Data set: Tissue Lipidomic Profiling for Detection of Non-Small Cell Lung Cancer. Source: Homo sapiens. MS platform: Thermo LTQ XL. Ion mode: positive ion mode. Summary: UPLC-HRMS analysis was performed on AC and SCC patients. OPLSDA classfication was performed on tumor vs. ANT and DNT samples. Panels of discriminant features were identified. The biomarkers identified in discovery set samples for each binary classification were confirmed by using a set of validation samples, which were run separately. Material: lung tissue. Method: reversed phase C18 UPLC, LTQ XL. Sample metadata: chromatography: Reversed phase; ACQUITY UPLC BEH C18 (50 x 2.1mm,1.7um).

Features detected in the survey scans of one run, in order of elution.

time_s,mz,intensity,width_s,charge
134,703.5101,4.9e3,7,2
134,703.5244,4.2e3,8,2
135,284.2896,7.7e3,9,1
135,1104.0275,6.6e3,5,1
135,950.6595,5.7e3,8,1
135,460.3238,5.3e3,7,-
137,1130.0449,9.7e3,5,1
137,593.6296,9.1e3,12,-
137,627.5652,8.2e3,7,1
137,716.4208,7.7e3,8,-
137,589.5686,5.0e3,7,-
137,615.5839,4.5e3,5,-
138,306.2813,5.5e4,7,-
138,1156.0626,1.0e4,5,1
138,653.5805,1.0e4,9,1
138,1156.0816,7.7e3,7,1
138,919.8061,6.5e3,5,1
138,919.8263,5.0e3,5,1
138,285.2965,4.6e3,8,-
139,945.8224,7.6e3,5,1
139,653.5931,6.7e3,9,1
139,619.6702,6.2e3,19,1
139,695.6276,5.1e3,9,1
139,695.6424,4.6e3,8,1
141,1182.0792,1.0e4,8,1
141,679.5963,9.7e3,9,1
141,1208.0912,8.6e3,8,1
141,679.6101,7.8e3,8,1
141,971.8381,6.6e3,7,1
141,348.2694,5.8e3,8,-
141,945.8424,4.7e3,9,1
142,284.2932,1.2e4,7,-
142,641.5987,7.5e3,11,1
142,721.6428,5.9e3,8,1
142,311.3087,5.2e3,9,-
142,971.8601,4.8e3,8,1
142,641.6111,4.2e3,11,1
143,310.2904,4.9e3,8,-
143,310.3378,4.7e3,8,-
143,311.3244,4.3e3,19,-
145,457.4488,3.4e4,8,-
145,310.3038,1.0e4,19,-
145,310.3278,8.0e3,14,-
145,619.5907,8.0e3,16,1
145,659.4837,5.0e3,8,2
146,637.4707,8.7e3,8,2
146,552.4053,7.3e3,11,1
146,647.6604,6.4e3,18,-
147,591.5879,3.0e4,22,1
149,638.3410,2.1e4,8,1
149,615.4594,7.8e3,8,2
149,298.3135,4.4e3,8,-
150,560.2614,5.5e3,16,1
150,638.3520,4.8e3,9,1
151,620.6435,8.2e3,16,-
151,256.2299,7.4e3,8,-
151,593.4457,6.5e3,12,2
151,371.3179,5.7e3,8,1
151,472.3960,4.5e3,20,1
151,619.6594,4.1e3,11,-
153,486.3398,1.0e4,15,1
153,272.2251,9.2e3,9,-
154,121.1231,6.2e4,5,-
154,1001.8857,8.6e3,8,1
154,510.3570,4.3e3,9,1
155,571.4314,7.1e3,11,2
157,549.4180,9.6e3,9,2
157,490.4275,6.5e3,12,1
157,429.2811,5.3e3,9,-
160,647.6497,3.4e4,20,1
161,527.4052,1.1e4,9,2
161,122.0970,4.1e3,87,-
164,112.0874,2.1e4,54,-
164,186.0453,1.4e4,71,-
164,788.5464,4.7e3,19,1
165,505.3920,1.1e4,7,2
165,256.2659,5.8e3,70,-
166,290.2865,4.2e3,8,-
168,174.1617,5.5e4,39,-
168,141.1144,2.6e4,15,-
169,368.4281,3.2e4,9,1
169,483.3779,5.9e3,11,2
169,814.5627,4.2e3,26,1
169,948.7224,4.2e3,8,1
170,490.3465,1.2e4,8,1
172,158.1187,9.1e3,55,-
172,607.6160,6.2e3,8,1
172,185.0780,4.7e3,53,-
172,298.3127,4.2e3,9,-
173,142.0273,1.1e4,105,-
174,538.1476,1.7e4,9,1
174,904.6965,4.5e3,11,1
176,162.1137,1.7e4,49,-
177,174.1616,5.4e4,9,-
177,130.1598,2.3e4,66,1
177,860.6705,4.3e3,11,1
178,212.1511,1.7e4,55,-
178,622.4479,1.6e4,9,1
178,144.1028,1.0e4,54,-
180,195.1243,2.4e4,164,-
